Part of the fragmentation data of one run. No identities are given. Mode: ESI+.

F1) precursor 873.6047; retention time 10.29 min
strong (>30%): 873.605
medium (5-30%): 563.377 505.334 447.294 679.460 117.091 737.501 389.251 621.421 175.133
weak (<5%): 186.124 795.544 157.104 853.584 233.176 622.423 738.506 99.080 157.122 115.076 680.461 244.166 215.147 564.380 448.298 854.595 331.213 506.338 796.552 313.200 273.189 445.279 871.122 206.141 619.400 87.044

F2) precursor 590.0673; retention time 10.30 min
strong (>30%): 590.067
medium (5-30%): 249.063 447.293 232.115 203.095 174.072
weak (<5%): 563.374 389.252 505.336 307.105 155.080 247.051 117.093 481.228 313.197 157.123 175.070 233.113 261.135 331.210 328.184 423.188 467.311 365.146 438.285 371.247 251.058 209.032 305.092 448.300 290.159 409.269 207.018 539.271 467.820 183.079

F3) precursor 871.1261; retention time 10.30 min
strong (>30%): 117.091 447.295 621.419 175.133 679.460 505.337 737.502 563.377 186.124 389.251 233.174 795.545 157.104 157.123 853.589 680.464 331.211 564.381 115.076 448.297
medium (5-30%): 215.147 313.197 738.510 273.187 244.165 99.081 506.340 622.422 796.545 291.217 371.243 854.589 503.318 87.044 390.258 206.140

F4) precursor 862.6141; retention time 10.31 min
strong (>30%): 117.092 175.134 859.083 563.378 447.293 505.333 389.251 621.419 233.175 157.123 737.502 859.584 679.459 115.076 186.124 157.105 795.544
medium (5-30%): 853.583 858.586 99.081 108.087 860.088 622.421 506.339 313.198 291.217 448.295 331.209 796.545 215.148 503.321 738.507 680.462 561.360 564.377 445.276

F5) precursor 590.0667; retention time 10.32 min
strong (>30%): 590.067
medium (5-30%): 447.291 174.073 505.334 203.095 249.062 563.375 232.113
weak (<5%): 389.251 247.048 313.202 117.092 261.136 209.032 331.212 409.271 155.079 233.117 365.143 175.070 175.135 307.108 380.243 251.058 539.268 448.292 423.190 438.292 564.383 351.233 503.316 467.308 342.217

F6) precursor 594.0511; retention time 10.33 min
strong (>30%): 590.736 591.072 590.398
medium (5-30%): 591.403 249.062 174.072 563.375 209.033 365.142 175.069 232.112 203.092 505.337 247.049 447.296 423.189 251.059 539.273 117.090 389.252 309.102 233.113 307.100 481.231 367.137 115.077 305.090 541.265
weak (<5%): 183.079 265.057 189.008 191.021 207.014 506.346 155.078 591.742

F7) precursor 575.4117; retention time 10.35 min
strong (>30%): 575.412 117.091
medium (5-30%): 337.104 108.086 447.293 87.043 115.076 389.250 99.081 175.134 157.122 261.146 505.336 563.377 573.443 261.110 233.177 573.399 137.107 365.137 371.247 573.174 81.032 448.300 313.195 338.110 437.225 564.380 262.146 291.215 445.281 487.326 255.159 79.065
weak (<5%): 233.075 331.213

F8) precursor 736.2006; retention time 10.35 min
strong (>30%): 438.290 447.293 117.091 496.332 467.310 525.351 389.251 409.268 679.461 505.334 157.123 175.133 525.853 563.374 233.174 186.124 467.811 621.417 380.248 99.082 409.770 313.200 554.376 583.396 612.413
medium (5-30%): 380.748 506.337 157.105 438.790 115.075 496.833 390.253 331.211 215.145 554.874 244.168

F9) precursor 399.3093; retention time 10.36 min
strong (>30%): 399.308
medium (5-30%): 396.421 397.424 144.139
weak (<5%): 379.311 149.059 163.080 397.293 149.987

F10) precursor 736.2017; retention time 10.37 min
strong (>30%): 117.091 409.269 447.292 438.288 496.333 389.251 175.133 467.310 563.377 233.175 380.248 554.378 679.459 505.337 467.809 525.352 621.416 438.791 157.123 313.200 99.081
medium (5-30%): 496.834 351.223 186.124 409.770 108.085 115.075 583.895 371.241 525.850 380.748 331.210 583.393 612.411 342.223 448.297

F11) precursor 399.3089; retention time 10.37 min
strong (>30%): 399.308
medium (5-30%): 396.421 397.426 144.138

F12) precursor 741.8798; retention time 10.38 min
strong (>30%): 438.287 409.269 447.294 467.309 496.330 737.499 117.091 505.334 679.460 438.790 621.417 525.351 467.810 175.133 389.252 563.375 554.873 380.245 554.373 525.856 496.831 186.123 380.750 233.175 157.104
medium (5-30%): 409.770 313.200 738.504 612.414 351.227 583.897 99.081 583.393 680.463 331.209 244.166

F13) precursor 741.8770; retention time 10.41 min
strong (>30%): 438.290 447.293 679.461 467.309 737.504 496.331 505.335 117.090 175.134 409.268 621.416 380.246 438.791 389.253 525.353 467.811 563.377 496.838 525.854 554.371 233.174 157.103 409.770 157.122 738.509 380.747 186.125 351.227
medium (5-30%): 331.206 313.201 583.896 583.392 554.875 680.461 99.083 115.076

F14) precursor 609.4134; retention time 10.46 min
strong (>30%): 609.415
medium (5-30%): 447.292 563.382 505.335 389.252 155.079 174.073 249.065
weak (<5%): 232.115 117.091 438.289 313.197 409.268 175.134 525.357 351.224 115.076 203.093 261.136 496.329 307.108 380.249 331.209 539.279 365.148 445.286 99.083 209.035 247.047 506.337 481.231 564.381 423.193 186.124

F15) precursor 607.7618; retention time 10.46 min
strong (>30%): 447.293 505.336 117.093 563.378 203.094 409.266 389.252 496.337 175.134 232.115 467.310 438.288 371.243 261.135 331.212 233.112 174.067 313.200 249.061 467.815 409.777 351.225 155.081 380.246 115.076 525.353 233.176
medium (5-30%): 438.788 506.339 157.103 177.127 496.832 99.080

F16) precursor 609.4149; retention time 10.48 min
strong (>30%): 609.414
medium (5-30%): 174.073 389.249 117.091 563.376 249.062 505.336 447.292 203.092
weak (<5%): 232.115 409.269 331.209 261.135 351.225 209.032 438.287 155.081 175.071 380.247 204.091 496.329 247.047 365.146 313.200 467.310 307.102 175.132 438.788 423.187 481.237 115.076 262.134 207.015 525.351 467.814 290.158

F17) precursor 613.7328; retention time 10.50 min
strong (>30%): 610.417 610.753 174.073 610.085 209.032
medium (5-30%): 249.062 203.093 423.189 247.048 175.070 563.377 307.104 232.113 539.271 481.224 505.332 611.086 365.147 447.296 597.315 207.017 309.102 564.382 261.135 204.093 609.749 347.134 99.081 251.062 305.094 155.079 389.256 541.267 233.110 154.056 367.146

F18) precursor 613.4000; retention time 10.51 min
strong (>30%): 610.083 610.418 609.747
medium (5-30%): 610.752 249.062 174.072 423.191 563.380 232.116 247.049 505.335 203.094 307.104 365.144 447.292 175.071 204.091 597.312 481.231 539.269 209.032 305.092 207.016 610.343 367.142
weak (<5%): 389.252 611.081 309.100 261.136 251.058 233.112 117.092 155.079 99.080 609.417 211.027

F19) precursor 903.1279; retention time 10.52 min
strong (>30%): 903.127
medium (5-30%): 679.461 505.334 621.419 563.378 737.504 447.294 175.134 117.091 795.547 901.619 389.252
weak (<5%): 157.104 853.587 157.123 622.421 738.510 99.081 186.126 564.381 233.174 273.187 796.547 854.589 506.337 680.462 900.656 215.147 331.212 313.198 244.167 901.149 115.076 448.300 371.241 302.207

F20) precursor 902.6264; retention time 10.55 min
strong (>30%): 902.626
medium (5-30%): 505.336 679.462 117.092 621.419 447.293 563.377 737.502 186.125 389.252 175.133 795.546 853.587
weak (<5%): 157.121 99.081 157.106 233.176 215.145 273.187 796.548 680.460 331.211 564.379 244.169 738.506 622.423 506.336 115.076 619.399 854.589 371.240 81.032 900.159 900.651 87.044 206.142

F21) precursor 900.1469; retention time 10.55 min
strong (>30%): 117.092 175.133 447.293 563.378 157.122 679.460 621.416 737.501 505.333 389.250 186.124 233.174 795.544 157.104 115.076 99.082 738.504 853.588
medium (5-30%): 796.551 680.462 244.166 622.427 506.338 87.045 215.146 331.214 854.590 448.296 291.216 564.377 313.203 390.254 81.032 108.087 900.140 273.185

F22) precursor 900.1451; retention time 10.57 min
strong (>30%): 117.091 175.132 621.417 505.334 679.459 447.294 389.252 563.376 737.501 795.547 853.585 233.178 186.126 157.123 215.146 622.419 157.106
medium (5-30%): 115.076 99.081 738.506 448.299 291.216 680.461 87.042 244.167 900.141 273.189 796.552 506.338 176.136 564.381 313.196 371.238 302.209 331.232 137.107

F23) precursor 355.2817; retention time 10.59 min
strong (>30%): 355.283
medium (5-30%): 115.964 105.034

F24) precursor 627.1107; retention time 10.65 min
strong (>30%): 624.034 621.416 447.292 505.333 563.379 389.251 186.126 232.114
medium (5-30%): 438.284 117.090 203.092 467.313 409.267 174.073 175.134 313.202 380.750 622.422 496.336 261.136 157.108 155.079 331.212 351.225 99.080 554.375 619.403 371.244 525.352 625.035 249.064 387.239 380.246 438.797 561.355 429.288

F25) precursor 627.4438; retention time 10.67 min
strong (>30%): 447.292 621.419 505.336 438.288 389.252 117.092 563.378 624.035 409.271 380.248 174.073 467.313 155.079 438.788 554.374 496.331 232.114 445.277 203.093
medium (5-30%): 249.063 175.134 371.238 503.315 331.209 317.173 597.313 496.835 233.177 175.069 561.361 157.124 351.225 506.341 564.382 186.127 390.255

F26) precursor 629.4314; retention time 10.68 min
strong (>30%): 629.430
medium (5-30%): 447.293 389.251 563.377 621.417 505.334 117.090 409.269 438.289 467.310 174.073 317.172 496.335 203.093 380.250 525.350 232.115 204.090 622.423 351.226 438.793 249.061 313.196 175.132 506.339
weak (<5%): 448.299 564.379 539.266 467.807 233.178 247.047 554.372 409.768 209.033 331.208 175.068

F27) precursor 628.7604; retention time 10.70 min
strong (>30%): 628.761
medium (5-30%): 447.292 505.335 389.252 621.417 563.376 117.092 409.269 232.115 174.073
weak (<5%): 438.290 175.134 496.332 467.311 371.243 331.207 249.062 380.247 233.177 247.050 525.352 203.093 307.104 313.198 409.771 115.075 99.080 186.125 351.223 467.811 445.275 209.033 390.254 539.275 365.149 175.072

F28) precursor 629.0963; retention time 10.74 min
strong (>30%): 629.097
medium (5-30%): 447.293 389.252 621.419 505.334 563.377 438.288
weak (<5%): 117.091 331.210 232.115 174.073 496.329 467.308 380.246 409.268 313.198 175.133 203.094 506.338 351.226 409.771 249.062 622.420 307.106 233.175 186.125 371.242 261.135 564.376 525.352 448.293 233.113 496.834 155.080 438.790 365.146

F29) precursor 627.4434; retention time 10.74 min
strong (>30%): 447.295 563.378 505.335 389.251 621.417 438.291 409.267 117.091 467.310 232.115 380.247 175.134 203.094 186.125 174.074 313.198 155.079 496.328 448.298 622.423
medium (5-30%): 564.379 525.352 409.771 624.032 233.175 331.208 157.125 249.063 351.228 115.075 438.789 371.238 215.146 429.284 496.834 261.135

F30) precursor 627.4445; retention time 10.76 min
strong (>30%): 447.294 389.254 505.334 621.419 563.378 117.091 438.289 467.313 409.267 380.247 232.115 496.332 174.072 175.133 186.124 409.769 313.198 351.226 249.062 203.093 331.212
medium (5-30%): 371.242 622.422 233.175 261.135 438.789 525.352 624.034 564.378 496.833 390.254 380.747 157.123 155.078 215.147 554.376

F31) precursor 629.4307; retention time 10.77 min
strong (>30%): 629.431
medium (5-30%): 621.417 447.292 505.334 563.377 389.252 438.290 409.269 380.247 117.092 496.329 203.093 232.113 467.310 249.063 174.073 448.299 622.426 467.810
weak (<5%): 313.198 331.212 409.769 186.125 371.239 351.226 438.792 564.380 175.133 157.105 365.145 380.749 233.113 496.836 175.070 481.230 204.091

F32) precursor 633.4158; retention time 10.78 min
strong (>30%): 630.100 629.763 249.063 621.417 174.071 203.093 232.113 261.136 247.048 307.105 209.032 563.378 630.434 365.145 447.293 423.188 505.334 175.071 389.254 305.090 481.232 597.315 207.018
medium (5-30%): 539.271 251.057 204.092 155.079 233.113 191.021 211.028 309.100 290.159 262.133 117.092 289.099 331.208

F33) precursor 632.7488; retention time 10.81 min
strong (>30%): 629.431 629.765 629.096
medium (5-30%): 630.099 174.073 232.116 249.061 307.104 203.093 621.417 563.380 423.188 505.334 365.148 628.757 251.057 305.090 175.071 630.433 597.314 447.292
weak (<5%): 539.270 481.229 622.421 247.048 209.030 233.112 261.133 425.186 564.383 309.101 363.135 204.088 331.209 290.156 347.141

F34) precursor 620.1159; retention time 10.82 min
strong (>30%): 540.007
medium (5-30%): 477.989 558.017 447.291 389.252 475.994 563.377 505.338 117.092 393.969 467.311 438.288 409.267 175.132 455.987 380.247 415.971 313.200 541.011 371.242 409.765 351.229 496.330 331.950 413.978 496.828 115.075 331.206 157.122 525.857 351.961 467.814 380.750 289.941 525.350 99.081

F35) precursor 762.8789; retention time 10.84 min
strong (>30%): 117.092 389.252 679.459 175.133 505.333 467.311 447.292 496.327 438.291 409.265 621.417 737.500 467.809 157.103 525.352 233.174 563.378 157.121 380.245 99.082 583.391 186.125 438.792 554.370 738.502 496.831 215.147 313.199 115.075 680.467 612.413
medium (5-30%): 87.045 409.776 525.851 261.134 371.247

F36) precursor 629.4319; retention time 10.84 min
strong (>30%): 629.430
medium (5-30%): 447.293 505.336 563.376 389.253 621.418 409.267 174.072 117.091 438.288 496.336 467.312 371.240 186.124 380.249 622.423 175.134 249.062 365.144 313.200 448.299 247.049
weak (<5%): 351.229 409.769 232.116 467.810 438.792 496.832 307.103 331.212 400.262 554.376 525.350 157.121 209.029 203.090

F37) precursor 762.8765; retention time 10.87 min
strong (>30%): 117.091 737.503 438.289 505.334 679.458 467.311 175.134 621.421 447.295 409.269 554.375 496.332 525.351 380.249 563.376 233.176 186.125 389.254 108.087 99.081 438.790 115.076 525.853 409.772 467.815 554.872 496.835 313.201 448.293 371.242 157.103
medium (5-30%): 738.501 612.415 583.393 612.918 87.045

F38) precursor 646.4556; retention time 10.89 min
strong (>30%): 337.106 447.295 505.337 563.377 389.251 409.269 621.417 117.092 467.311 380.247 496.334 175.134 438.289 467.809 351.226 99.082
medium (5-30%): 115.076 438.792 409.767 525.355 622.420 232.115 174.073 157.104 448.299 233.174 261.137 157.124 313.198 554.362 496.842 445.275 603.406 108.086 215.146

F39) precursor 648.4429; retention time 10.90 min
strong (>30%): 648.443 337.105
medium (5-30%): 621.420 389.252 447.292 438.291 409.270 505.335 563.378 380.252 117.091 338.108 525.351
weak (<5%): 467.311 174.073 175.133 99.080 496.330 622.419 313.202 115.075 186.124 448.295 503.317 155.080 232.114 525.851 331.210 467.811 157.105 564.384 387.239 409.767 365.146 506.336 504.321

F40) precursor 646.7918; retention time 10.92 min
strong (>30%): 337.106 447.293 505.335 389.250 563.378 621.415 438.289 467.309 117.091 409.265
medium (5-30%): 175.132 174.072 496.331 115.075 203.094 380.247 351.223 233.175 409.770 371.241 438.788 467.811 186.124 99.082 331.211 313.201 496.831 525.357 448.296 506.340 622.421 525.856 215.146 342.221 157.105 157.119

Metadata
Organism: Homo sapiens
Mass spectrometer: maXis
Preparation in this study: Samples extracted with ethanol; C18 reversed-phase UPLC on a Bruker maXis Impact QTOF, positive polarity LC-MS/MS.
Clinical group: healthy late preterm infant
Method: C18 RP-UPLC maXis Impact positive mode
Material: oral cavity swab
Keywords: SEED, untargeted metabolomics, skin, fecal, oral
